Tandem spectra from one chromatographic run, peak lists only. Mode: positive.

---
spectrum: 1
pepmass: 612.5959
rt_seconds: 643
x: [182.151, 186.085, 196.087, 197.141, 210.101, 214.103, 399.155, 417.184, 427.320, 485.253, 499.214, 500.193, 584.314, 585.318]
rel: [13, 17, 100, 11, 13, 42, 19, 7, 10, 10, 22, 15, 28, 7]

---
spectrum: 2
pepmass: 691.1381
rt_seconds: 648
x: [247.065, 350.149, 420.158, 565.230, 579.327, 620.247, 634.303, 635.299, 648.229, 649.359, 672.323, 673.383, 674.318, 675.280]
rel: [14, 12, 8, 21, 9, 48, 58, 11, 15, 8, 100, 28, 100, 13]

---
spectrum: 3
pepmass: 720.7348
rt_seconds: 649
x: [350.173, 351.164, 366.185, 368.163, 393.284, 475.238, 477.253, 493.271, 494.215, 577.271, 593.264, 594.277, 620.331, 621.323]
rel: [78, 12, 58, 37, 13, 13, 11, 72, 14, 42, 94, 24, 100, 26]

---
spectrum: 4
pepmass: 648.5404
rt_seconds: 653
x: [218.129, 308.081, 322.128, 336.151, 337.104, 350.189, 421.179, 435.182, 463.175, 521.224, 535.236, 536.241, 549.271, 563.280]
rel: [13, 25, 24, 65, 17, 19, 14, 38, 36, 38, 100, 15, 22, 38]

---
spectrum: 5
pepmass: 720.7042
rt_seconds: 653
x: [325.077, 350.154, 366.137, 368.166, 376.268, 493.233, 494.226, 577.266, 593.270, 594.257, 620.345, 621.293, 674.360, 676.322]
rel: [23, 50, 39, 35, 20, 64, 22, 26, 79, 17, 100, 28, 22, 20]

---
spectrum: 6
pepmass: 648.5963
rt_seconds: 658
x: [308.086, 309.152, 336.129, 350.166, 351.189, 421.177, 435.219, 463.266, 521.197, 522.225, 535.244, 536.239, 563.265, 564.303]
rel: [48, 11, 66, 50, 13, 21, 34, 17, 54, 16, 100, 17, 69, 19]

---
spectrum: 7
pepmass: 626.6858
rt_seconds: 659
x: [182.059, 186.078, 196.110, 200.150, 210.127, 211.160, 214.081, 228.123, 399.230, 413.223, 499.272, 500.210, 513.233, 598.316]
rel: [16, 15, 56, 10, 100, 14, 42, 27, 9, 19, 31, 11, 35, 32]

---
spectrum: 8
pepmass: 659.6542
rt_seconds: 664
x: [232.047, 283.060, 303.204, 336.190, 359.221, 377.270, 428.274, 449.195, 495.330, 513.227, 549.239, 641.253, 642.338, 643.373]
rel: [13, 11, 35, 33, 15, 19, 11, 15, 11, 11, 15, 51, 100, 45]

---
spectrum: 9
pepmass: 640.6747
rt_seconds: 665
x: [186.102, 196.099, 197.109, 210.140, 214.084, 215.088, 314.141, 427.174, 428.266, 444.818, 527.254, 528.287, 612.307, 613.297]
rel: [8, 100, 11, 4, 61, 11, 4, 24, 7, 2, 34, 16, 20, 5]

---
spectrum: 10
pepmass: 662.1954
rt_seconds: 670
x: [218.103, 236.131, 336.140, 337.161, 338.173, 354.196, 449.230, 450.258, 467.202, 477.196, 549.254, 550.234, 551.277, 643.251]
rel: [13, 4, 89, 20, 3, 11, 35, 6, 4, 4, 100, 20, 4, 3]

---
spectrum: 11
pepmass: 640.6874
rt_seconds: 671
x: [186.105, 196.094, 197.105, 210.121, 214.097, 215.077, 314.176, 427.243, 428.261, 445.151, 527.267, 528.232, 529.290, 612.260]
rel: [7, 100, 9, 8, 56, 4, 4, 23, 5, 5, 37, 9, 3, 12]

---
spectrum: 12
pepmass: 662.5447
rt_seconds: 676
x: [218.127, 236.064, 322.187, 336.133, 337.131, 338.204, 350.249, 354.143, 449.251, 450.243, 535.217, 549.249, 550.221, 577.183]
rel: [12, 4, 3, 100, 14, 4, 4, 10, 27, 5, 10, 91, 20, 3]

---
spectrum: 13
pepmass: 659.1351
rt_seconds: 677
x: [196.073, 303.251, 640.330, 641.301, 642.320]
rel: [2, 3, 100, 38, 12]

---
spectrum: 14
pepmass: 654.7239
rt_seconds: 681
x: [186.158, 196.133, 197.121, 200.125, 210.133, 211.091, 214.124, 228.105, 427.241, 441.233, 527.222, 541.268, 542.290, 626.289]
rel: [9, 94, 7, 10, 100, 8, 63, 37, 14, 27, 38, 49, 23, 20]

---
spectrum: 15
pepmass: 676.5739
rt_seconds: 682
x: [218.109, 247.056, 336.142, 337.155, 350.170, 351.128, 449.263, 463.317, 549.255, 550.244, 563.267, 564.280, 656.310, 657.436]
rel: [13, 10, 93, 16, 39, 10, 14, 26, 42, 12, 100, 23, 11, 10]

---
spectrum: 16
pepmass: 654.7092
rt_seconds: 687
x: [186.146, 196.140, 197.136, 210.113, 211.086, 214.081, 228.176, 427.215, 441.282, 527.252, 528.320, 541.270, 542.236, 626.306]
rel: [7, 74, 8, 100, 9, 51, 29, 10, 29, 35, 8, 38, 9, 20]

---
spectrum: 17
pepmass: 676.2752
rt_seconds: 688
x: [218.090, 232.124, 247.108, 336.136, 337.146, 350.167, 354.196, 449.287, 463.231, 549.249, 550.318, 563.276, 564.278, 656.347]
rel: [9, 9, 16, 100, 23, 43, 9, 18, 31, 38, 9, 95, 23, 14]

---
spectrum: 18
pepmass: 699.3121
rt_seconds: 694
x: [196.069, 210.125, 211.073, 214.069, 228.126, 427.209, 441.238, 527.243, 541.266, 626.350, 654.315, 655.329, 680.401]
rel: [8, 11, 3, 4, 3, 2, 2, 2, 2, 3, 100, 30, 7]

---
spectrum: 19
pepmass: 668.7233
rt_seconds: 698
x: [196.125, 200.151, 210.134, 211.121, 214.110, 228.150, 328.205, 441.203, 455.266, 541.258, 542.281, 555.245, 640.352, 641.445]
rel: [19, 7, 100, 11, 19, 41, 5, 18, 7, 26, 10, 17, 15, 4]

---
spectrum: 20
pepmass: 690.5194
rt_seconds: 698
x: [218.106, 232.111, 336.124, 337.128, 350.159, 351.174, 354.174, 368.134, 463.204, 477.270, 563.270, 564.255, 577.268, 578.296]
rel: [6, 13, 47, 7, 100, 20, 5, 10, 22, 14, 66, 21, 50, 10]

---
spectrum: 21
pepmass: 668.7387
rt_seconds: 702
x: [196.130, 200.143, 210.113, 211.109, 214.140, 228.069, 441.254, 442.200, 455.280, 541.247, 542.265, 555.228, 640.403, 641.387]
rel: [24, 6, 100, 13, 17, 38, 21, 4, 9, 32, 11, 9, 11, 4]

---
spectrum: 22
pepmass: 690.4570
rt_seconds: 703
x: [218.107, 232.117, 336.156, 337.196, 350.160, 351.213, 368.186, 463.240, 464.258, 477.265, 563.291, 564.252, 577.291, 578.320]
rel: [10, 18, 55, 8, 100, 25, 14, 24, 7, 17, 89, 19, 51, 12]

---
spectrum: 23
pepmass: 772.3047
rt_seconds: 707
x: [417.311, 469.178, 497.227, 499.147, 575.022, 611.837, 640.180, 668.362, 670.147, 690.053, 690.511, 690.745, 752.147, 754.241]
rel: [50, 17, 45, 40, 21, 9, 18, 100, 24, 20, 12, 11, 9, 21]

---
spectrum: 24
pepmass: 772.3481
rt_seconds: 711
x: [275.116, 402.396, 499.146, 500.053, 511.200, 589.990, 623.272, 668.251, 671.340, 689.365, 690.803, 706.490, 724.178, 753.616]
rel: [79, 20, 26, 63, 22, 21, 20, 32, 27, 30, 84, 100, 42, 42]

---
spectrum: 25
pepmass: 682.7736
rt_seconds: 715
x: [200.161, 210.150, 211.153, 228.125, 229.120, 328.205, 427.273, 455.272, 456.263, 473.166, 555.297, 556.291, 654.381]
rel: [7, 100, 13, 44, 5, 7, 3, 16, 3, 4, 25, 10, 7]

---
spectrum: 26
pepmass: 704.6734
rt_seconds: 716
x: [210.119, 232.106, 233.084, 250.122, 350.160, 351.162, 352.183, 368.161, 369.152, 477.251, 478.329, 577.278, 578.282, 579.308]
rel: [2, 18, 2, 4, 100, 21, 4, 11, 2, 24, 4, 93, 26, 6]

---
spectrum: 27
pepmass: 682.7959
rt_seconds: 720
x: [200.117, 210.127, 211.145, 228.139, 229.088, 328.203, 455.277, 456.240, 555.288, 556.281, 654.071, 654.424, 655.371]
rel: [7, 100, 11, 37, 3, 6, 17, 4, 34, 11, 3, 4, 3]

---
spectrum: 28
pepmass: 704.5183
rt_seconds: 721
x: [232.105, 233.139, 250.081, 350.168, 351.117, 352.162, 368.157, 369.185, 477.258, 478.264, 495.305, 577.273, 578.274, 579.272]
rel: [19, 3, 5, 100, 19, 2, 11, 3, 25, 4, 2, 93, 21, 3]

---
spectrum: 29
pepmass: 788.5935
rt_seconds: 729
x: [260.053, 295.084, 343.176, 417.459, 435.273, 437.209, 485.303, 503.116, 513.116, 682.027, 682.413, 707.428, 707.867, 708.474]
rel: [79, 70, 11, 74, 95, 54, 40, 100, 45, 59, 12, 26, 43, 64]

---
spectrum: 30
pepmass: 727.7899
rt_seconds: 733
x: [210.122, 211.187, 228.134, 455.298, 456.320, 473.024, 555.238, 556.270, 654.431, 682.357, 683.359, 684.335]
rel: [29, 4, 11, 4, 2, 3, 6, 6, 4, 100, 30, 3]

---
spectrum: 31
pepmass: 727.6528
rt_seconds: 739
x: [210.122, 211.197, 228.122, 455.255, 555.310, 556.328, 654.369, 682.376, 683.327]
rel: [24, 3, 9, 4, 6, 3, 3, 100, 27]

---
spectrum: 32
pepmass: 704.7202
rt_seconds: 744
x: [210.147, 232.106, 233.104, 250.202, 350.163, 351.109, 352.071, 368.180, 369.123, 477.250, 478.216, 577.286, 578.259, 579.265]
rel: [4, 17, 2, 3, 99, 19, 4, 12, 3, 27, 7, 100, 25, 5]

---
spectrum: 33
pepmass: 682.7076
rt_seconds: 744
x: [200.061, 210.141, 211.133, 228.114, 229.127, 328.195, 455.213, 456.233, 473.112, 555.239, 556.055, 556.319, 654.426]
rel: [8, 100, 19, 49, 5, 4, 20, 4, 2, 33, 2, 13, 9]

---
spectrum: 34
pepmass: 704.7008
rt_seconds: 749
x: [232.087, 233.103, 250.050, 350.174, 351.154, 352.161, 364.152, 368.193, 477.235, 478.279, 495.303, 577.277, 578.255, 579.249]
rel: [10, 4, 4, 91, 18, 6, 3, 16, 29, 4, 3, 100, 23, 4]

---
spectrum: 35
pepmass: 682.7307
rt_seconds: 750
x: [200.116, 210.121, 211.173, 228.104, 229.172, 328.154, 455.279, 456.171, 473.141, 527.286, 555.287, 556.252, 654.412, 655.413]
rel: [4, 100, 11, 40, 2, 4, 16, 2, 4, 2, 36, 8, 5, 2]

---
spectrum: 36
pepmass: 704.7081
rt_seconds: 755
x: [232.113, 233.077, 250.103, 350.182, 351.118, 352.191, 368.189, 477.241, 478.225, 495.305, 577.285, 578.255, 579.310]
rel: [17, 3, 5, 94, 18, 3, 10, 23, 5, 2, 100, 28, 8]

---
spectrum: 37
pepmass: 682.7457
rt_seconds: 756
x: [200.080, 210.165, 211.086, 228.107, 229.190, 328.122, 455.221, 456.268, 473.202, 555.299, 556.275, 654.408]
rel: [8, 100, 9, 31, 2, 3, 15, 7, 3, 28, 7, 11]

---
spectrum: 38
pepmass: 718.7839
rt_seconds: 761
x: [409.224, 449.234, 491.250, 492.293, 493.289, 501.307, 502.297, 591.266, 644.327, 645.335, 672.357, 690.389, 691.339, 692.339]
rel: [15, 12, 37, 12, 8, 19, 6, 12, 41, 13, 11, 100, 33, 7]

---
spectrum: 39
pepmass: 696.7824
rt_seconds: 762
x: [210.137, 211.105, 324.143, 451.176, 469.189, 541.229, 551.259, 552.268, 555.306, 556.307, 569.250, 570.265, 668.347, 669.431]
rel: [100, 12, 10, 19, 13, 8, 14, 8, 30, 15, 63, 24, 38, 14]

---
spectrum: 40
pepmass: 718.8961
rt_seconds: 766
x: [364.194, 366.119, 449.233, 491.225, 492.255, 493.229, 501.274, 591.282, 593.234, 644.370, 645.349, 672.382, 690.376, 691.340]
rel: [10, 21, 15, 41, 10, 12, 16, 15, 19, 42, 17, 12, 100, 33]

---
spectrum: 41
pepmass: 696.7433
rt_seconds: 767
x: [210.120, 324.078, 451.193, 469.280, 541.238, 551.350, 555.262, 569.267, 570.207, 596.350, 668.348, 682.387, 683.386, 685.396]
rel: [95, 19, 27, 26, 10, 13, 37, 100, 10, 13, 41, 79, 34, 13]

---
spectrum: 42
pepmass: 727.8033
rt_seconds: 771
x: [210.086, 211.235, 228.099, 453.284, 455.247, 473.224, 555.284, 556.309, 681.646, 682.391, 683.332, 684.341]
rel: [22, 3, 12, 3, 6, 3, 6, 2, 3, 100, 30, 6]

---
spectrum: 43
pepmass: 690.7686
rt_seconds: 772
x: [232.103, 250.095, 336.156, 350.175, 351.148, 368.183, 463.259, 477.233, 563.247, 564.226, 577.261, 578.271, 682.371, 683.373]
rel: [13, 7, 44, 100, 21, 12, 26, 15, 92, 26, 52, 11, 24, 15]

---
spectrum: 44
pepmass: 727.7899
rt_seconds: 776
x: [210.122, 211.124, 228.105, 455.247, 473.212, 555.316, 556.318, 654.313, 682.375, 683.306]
rel: [26, 3, 10, 6, 2, 7, 2, 3, 100, 24]

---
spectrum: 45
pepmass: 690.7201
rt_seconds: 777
x: [232.109, 336.160, 337.100, 350.177, 351.174, 368.200, 463.261, 477.293, 563.245, 564.253, 577.292, 578.322, 646.418, 682.344]
rel: [12, 52, 7, 100, 20, 11, 28, 14, 91, 16, 53, 14, 16, 13]

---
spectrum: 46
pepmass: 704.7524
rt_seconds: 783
x: [210.131, 232.102, 250.096, 350.191, 351.199, 352.162, 368.141, 477.264, 478.233, 495.312, 577.253, 578.267, 579.235, 591.291]
rel: [3, 20, 4, 100, 16, 3, 12, 25, 5, 5, 87, 19, 6, 2]

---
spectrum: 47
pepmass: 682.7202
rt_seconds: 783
x: [200.125, 210.112, 211.077, 228.101, 229.128, 328.224, 455.235, 456.265, 473.180, 555.322, 556.279, 557.267, 599.279, 654.344]
rel: [5, 100, 9, 40, 4, 5, 18, 8, 3, 34, 11, 2, 2, 4]

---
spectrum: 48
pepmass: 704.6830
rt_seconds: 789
x: [210.174, 232.118, 233.128, 350.148, 351.155, 352.209, 368.169, 477.239, 478.275, 495.229, 577.239, 578.267, 579.258]
rel: [2, 20, 4, 100, 21, 4, 11, 27, 5, 2, 94, 20, 5]

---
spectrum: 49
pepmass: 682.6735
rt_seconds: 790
x: [200.105, 210.156, 211.113, 228.106, 296.121, 328.177, 455.239, 456.207, 473.079, 554.965, 555.275, 556.303, 654.412]
rel: [7, 100, 14, 48, 2, 5, 21, 4, 3, 4, 35, 9, 8]

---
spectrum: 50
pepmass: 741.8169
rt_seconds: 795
x: [210.143, 211.117, 224.127, 225.136, 228.135, 242.194, 469.275, 569.282, 668.333, 696.398, 697.357, 698.387]
rel: [12, 3, 13, 3, 6, 4, 3, 7, 2, 100, 28, 3]

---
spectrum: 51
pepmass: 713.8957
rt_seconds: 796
x: [210.126, 668.362, 669.276, 696.390, 697.347]
rel: [5, 18, 4, 100, 40]

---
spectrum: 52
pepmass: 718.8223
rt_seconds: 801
x: [232.113, 246.089, 350.184, 351.170, 364.198, 365.179, 366.103, 368.234, 382.162, 477.255, 491.265, 591.277, 592.302, 593.207]
rel: [10, 7, 29, 8, 73, 17, 3, 5, 6, 11, 19, 100, 28, 4]

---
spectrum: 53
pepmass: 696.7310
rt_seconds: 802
x: [210.152, 211.138, 224.141, 228.118, 242.104, 342.140, 455.258, 469.263, 470.324, 569.303, 570.307, 668.346, 676.333, 691.332]
rel: [100, 17, 96, 72, 21, 7, 14, 25, 9, 62, 24, 16, 9, 10]

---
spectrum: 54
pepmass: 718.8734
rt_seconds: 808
x: [232.098, 246.133, 350.159, 351.174, 364.173, 365.191, 382.175, 383.199, 477.293, 491.313, 492.238, 591.294, 592.286, 593.257]
rel: [12, 9, 37, 6, 80, 18, 5, 5, 9, 26, 6, 100, 32, 8]

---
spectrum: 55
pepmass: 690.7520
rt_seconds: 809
x: [218.084, 232.125, 336.163, 337.136, 350.141, 351.157, 368.179, 463.238, 464.194, 477.250, 563.262, 564.260, 577.281, 578.275]
rel: [7, 18, 52, 13, 100, 25, 7, 32, 7, 16, 95, 18, 58, 13]

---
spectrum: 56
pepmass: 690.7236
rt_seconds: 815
x: [232.049, 336.146, 337.107, 350.177, 351.138, 368.198, 463.278, 477.249, 563.258, 564.255, 577.282, 578.305, 656.290, 682.337]
rel: [21, 37, 9, 97, 21, 11, 28, 12, 100, 26, 48, 12, 8, 9]

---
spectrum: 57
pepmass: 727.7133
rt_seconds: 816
x: [210.126, 211.147, 228.128, 455.271, 555.303, 655.285, 681.806, 682.364, 683.316, 684.347, 708.437, 709.333, 710.291]
rel: [22, 3, 10, 4, 5, 2, 3, 100, 28, 3, 2, 4, 2]

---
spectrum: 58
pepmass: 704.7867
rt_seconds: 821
x: [232.103, 233.170, 250.091, 350.177, 351.181, 352.208, 368.178, 477.259, 478.345, 577.286, 578.295, 579.248, 590.260]
rel: [22, 3, 5, 100, 20, 3, 10, 28, 6, 97, 26, 4, 3]

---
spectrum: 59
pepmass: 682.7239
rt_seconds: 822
x: [200.111, 210.133, 211.147, 228.106, 229.151, 328.138, 455.261, 456.260, 473.203, 555.250, 556.234, 654.229, 665.303, 677.353]
rel: [5, 100, 9, 38, 3, 6, 21, 4, 3, 28, 8, 5, 7, 4]

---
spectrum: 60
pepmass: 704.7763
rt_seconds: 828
x: [210.137, 232.124, 250.130, 350.173, 351.148, 352.169, 368.147, 477.260, 478.271, 508.157, 577.249, 578.266]
rel: [3, 19, 3, 100, 18, 3, 11, 28, 6, 4, 88, 20]

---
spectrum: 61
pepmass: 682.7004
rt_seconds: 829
x: [200.049, 210.097, 211.142, 228.120, 328.233, 455.265, 456.250, 473.251, 555.278, 556.209, 599.283, 654.327, 676.305, 677.370]
rel: [4, 100, 9, 44, 4, 19, 4, 4, 32, 6, 7, 12, 4, 9]

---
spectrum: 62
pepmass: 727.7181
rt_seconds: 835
x: [210.133, 211.126, 228.099, 455.260, 473.169, 555.296, 556.304, 643.313, 682.380, 683.342, 684.411, 709.328]
rel: [20, 5, 8, 7, 3, 8, 2, 5, 100, 23, 4, 2]

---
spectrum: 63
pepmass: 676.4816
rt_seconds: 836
x: [218.115, 232.115, 336.127, 337.159, 350.153, 351.196, 354.164, 449.251, 463.235, 464.252, 549.286, 550.240, 563.275, 564.276]
rel: [9, 15, 100, 21, 52, 13, 9, 23, 27, 11, 50, 9, 88, 23]

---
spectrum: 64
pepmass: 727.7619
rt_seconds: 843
x: [210.134, 211.089, 228.157, 455.247, 473.255, 555.269, 643.303, 681.732, 682.381, 683.350, 684.406]
rel: [20, 2, 9, 6, 3, 6, 7, 3, 100, 33, 4]

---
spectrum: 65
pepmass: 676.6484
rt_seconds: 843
x: [218.075, 232.092, 336.140, 337.112, 350.143, 351.198, 368.188, 449.227, 463.243, 549.253, 550.313, 563.280, 564.289, 641.070]
rel: [12, 9, 80, 17, 49, 9, 8, 16, 22, 38, 7, 100, 26, 7]

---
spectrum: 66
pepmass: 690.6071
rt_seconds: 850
x: [232.117, 250.128, 336.167, 337.199, 350.157, 351.195, 368.150, 463.225, 477.205, 563.267, 564.348, 577.271, 578.293, 688.322]
rel: [19, 9, 49, 13, 98, 21, 13, 34, 18, 100, 17, 47, 16, 12]

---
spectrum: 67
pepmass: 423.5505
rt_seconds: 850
x: [269.251, 297.174, 298.162, 309.298, 310.263, 311.225, 312.255, 325.180, 326.298, 339.198, 377.288, 382.159, 405.305, 406.295]
rel: [11, 100, 21, 63, 16, 57, 15, 20, 7, 7, 13, 8, 87, 21]

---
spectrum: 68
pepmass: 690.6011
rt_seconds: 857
x: [218.073, 232.116, 336.161, 337.178, 350.168, 351.146, 368.162, 463.240, 477.261, 563.263, 564.263, 577.259, 578.313, 688.236]
rel: [8, 17, 48, 11, 100, 19, 10, 23, 17, 90, 22, 58, 13, 13]

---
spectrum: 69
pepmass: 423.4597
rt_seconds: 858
x: [257.116, 269.234, 297.175, 298.175, 309.178, 310.244, 311.257, 312.236, 325.194, 377.255, 382.139, 405.271, 406.285, 407.230]
rel: [14, 12, 98, 20, 60, 11, 61, 12, 35, 19, 11, 100, 26, 12]

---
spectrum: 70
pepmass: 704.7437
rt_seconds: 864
x: [232.123, 233.129, 250.085, 338.047, 350.153, 351.168, 368.177, 369.170, 477.251, 478.215, 495.210, 577.290, 578.272, 579.254]
rel: [15, 3, 4, 2, 100, 23, 17, 5, 26, 5, 2, 96, 22, 4]

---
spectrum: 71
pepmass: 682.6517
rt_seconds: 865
x: [200.090, 210.136, 211.150, 228.116, 328.149, 455.229, 555.318, 556.379, 599.169, 654.367, 664.347, 665.281, 677.327, 678.312]
rel: [4, 100, 9, 39, 4, 19, 31, 10, 6, 6, 6, 4, 12, 3]

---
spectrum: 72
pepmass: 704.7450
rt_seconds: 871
x: [232.098, 233.151, 250.100, 350.161, 351.184, 352.148, 368.184, 369.126, 477.233, 478.167, 495.239, 577.262, 578.294, 579.248]
rel: [19, 3, 4, 100, 15, 4, 15, 3, 32, 5, 3, 97, 28, 5]

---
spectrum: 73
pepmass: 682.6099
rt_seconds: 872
x: [199.997, 210.111, 211.128, 228.144, 328.160, 455.243, 555.286, 556.312, 599.190, 654.356, 665.254, 666.250, 676.319, 677.343]
rel: [7, 100, 12, 44, 6, 20, 40, 14, 7, 8, 8, 6, 8, 22]

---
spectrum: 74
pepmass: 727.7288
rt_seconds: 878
x: [210.138, 211.094, 228.130, 455.306, 555.337, 643.371, 681.828, 682.358, 683.333, 684.383, 710.296]
rel: [24, 2, 8, 5, 6, 4, 2, 100, 27, 3, 3]

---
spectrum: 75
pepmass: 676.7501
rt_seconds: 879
x: [218.075, 336.157, 337.151, 350.148, 351.147, 354.159, 368.193, 449.201, 463.242, 464.267, 549.259, 550.269, 563.289, 564.270]
rel: [16, 82, 17, 47, 8, 12, 9, 15, 31, 11, 47, 10, 100, 20]

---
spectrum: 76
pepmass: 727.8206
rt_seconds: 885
x: [210.115, 211.111, 228.138, 455.289, 555.271, 556.223, 643.267, 654.388, 682.353, 683.336, 684.309]
rel: [25, 4, 8, 5, 6, 3, 5, 3, 100, 28, 5]

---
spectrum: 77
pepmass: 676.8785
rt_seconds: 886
x: [218.095, 336.149, 337.127, 350.183, 354.162, 449.279, 463.241, 464.259, 489.344, 549.287, 550.295, 563.263, 564.240, 641.104]
rel: [9, 80, 16, 44, 10, 20, 26, 9, 13, 41, 11, 100, 21, 7]

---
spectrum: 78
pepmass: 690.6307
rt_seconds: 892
x: [232.107, 336.144, 337.174, 350.157, 351.177, 368.208, 406.104, 463.265, 477.276, 563.282, 564.270, 577.279, 578.236, 688.304]
rel: [18, 47, 11, 100, 20, 10, 15, 28, 16, 100, 23, 51, 11, 10]

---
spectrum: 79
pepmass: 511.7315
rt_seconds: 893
x: [255.107, 256.206, 283.208, 311.315, 327.126, 328.165, 343.059, 387.260, 453.293, 467.202, 469.087, 492.294, 493.329, 495.244]
rel: [48, 100, 95, 31, 63, 23, 63, 23, 22, 29, 23, 23, 29, 28]

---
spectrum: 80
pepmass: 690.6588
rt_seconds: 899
x: [232.090, 336.147, 337.179, 350.146, 351.158, 368.140, 463.232, 464.225, 477.248, 563.271, 564.236, 577.254, 578.308, 688.264]
rel: [19, 44, 11, 97, 22, 8, 30, 6, 11, 100, 19, 53, 13, 6]

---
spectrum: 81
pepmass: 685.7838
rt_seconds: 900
x: [210.134, 211.123, 228.114, 455.224, 456.253, 555.319, 556.269, 557.303, 599.261, 640.317, 668.345, 669.348, 682.363, 683.404]
rel: [57, 14, 28, 8, 7, 9, 12, 7, 12, 25, 100, 28, 12, 20]

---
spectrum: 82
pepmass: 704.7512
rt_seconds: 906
x: [232.104, 250.155, 350.168, 351.187, 368.138, 477.231, 478.234, 495.163, 577.275, 578.260, 579.189]
rel: [18, 4, 86, 17, 8, 25, 5, 2, 100, 22, 4]

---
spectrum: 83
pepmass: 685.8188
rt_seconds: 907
x: [210.136, 211.094, 228.089, 229.115, 463.147, 549.416, 557.254, 599.201, 640.177, 640.363, 643.253, 668.376, 669.295, 683.384]
rel: [40, 24, 15, 5, 7, 11, 8, 33, 29, 8, 8, 100, 36, 21]

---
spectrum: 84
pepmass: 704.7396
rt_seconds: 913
x: [210.119, 232.115, 250.078, 350.148, 351.165, 352.166, 368.190, 477.247, 478.218, 479.258, 495.295, 577.287, 578.267, 579.269]
rel: [3, 11, 4, 94, 18, 2, 9, 20, 4, 2, 4, 100, 22, 3]

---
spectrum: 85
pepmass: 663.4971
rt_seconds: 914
x: [336.145, 405.190, 406.168, 449.199, 489.344, 490.327, 495.246, 496.231, 549.292, 550.272, 551.286, 552.263, 607.286, 608.274]
rel: [26, 27, 22, 13, 51, 15, 32, 18, 38, 5, 100, 31, 98, 23]

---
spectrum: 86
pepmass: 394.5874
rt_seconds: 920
x: [117.967, 134.079, 134.850, 135.135, 196.022, 251.147, 252.211, 268.114, 282.150, 283.095, 308.216, 322.231, 323.290, 324.200]
rel: [2, 100, 3, 10, 2, 2, 5, 5, 8, 5, 4, 47, 47, 16]

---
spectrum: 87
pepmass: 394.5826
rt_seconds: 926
x: [133.142, 134.107, 135.078, 252.136, 282.229, 308.246, 322.240, 323.240, 324.238, 336.302]
rel: [2, 100, 8, 7, 7, 3, 32, 45, 7, 2]

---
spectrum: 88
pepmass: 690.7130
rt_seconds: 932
x: [232.122, 336.142, 337.148, 350.170, 351.136, 368.159, 463.251, 464.236, 477.308, 563.259, 564.246, 577.256, 578.300, 688.285]
rel: [14, 53, 8, 97, 16, 8, 30, 8, 13, 100, 27, 57, 14, 8]

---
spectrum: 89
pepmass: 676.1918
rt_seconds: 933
x: [218.062, 232.118, 336.116, 337.156, 350.119, 351.114, 354.119, 449.247, 463.201, 549.262, 550.273, 563.280, 564.218, 641.095]
rel: [8, 8, 100, 17, 57, 10, 12, 19, 31, 52, 12, 77, 23, 9]

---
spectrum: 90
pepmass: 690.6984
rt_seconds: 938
x: [232.126, 336.144, 337.168, 350.173, 351.144, 368.180, 463.239, 477.232, 563.262, 564.217, 577.267, 578.251, 687.361, 688.266]
rel: [20, 49, 13, 94, 16, 14, 33, 12, 100, 20, 46, 13, 7, 14]

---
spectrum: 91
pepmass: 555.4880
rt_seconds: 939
x: [298.320, 299.247, 300.170, 303.125, 371.104, 387.140, 467.208, 511.236, 512.219, 536.582, 537.198, 539.017, 540.782, 553.293]
rel: [100, 22, 16, 9, 14, 17, 8, 42, 14, 14, 8, 17, 8, 7]

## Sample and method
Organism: Fungi
Instrument: amaZon X
Preparation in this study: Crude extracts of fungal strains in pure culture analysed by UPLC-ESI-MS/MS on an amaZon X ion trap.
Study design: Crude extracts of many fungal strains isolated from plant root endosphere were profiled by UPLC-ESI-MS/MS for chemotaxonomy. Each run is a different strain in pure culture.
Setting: root endosphere isolate
Material: crude extract of pure fungal culture
Method: UPLC-ESI-MS/MS, amaZon X
Data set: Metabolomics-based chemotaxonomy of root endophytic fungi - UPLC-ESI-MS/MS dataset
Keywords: Endophytes, Fungi
Repository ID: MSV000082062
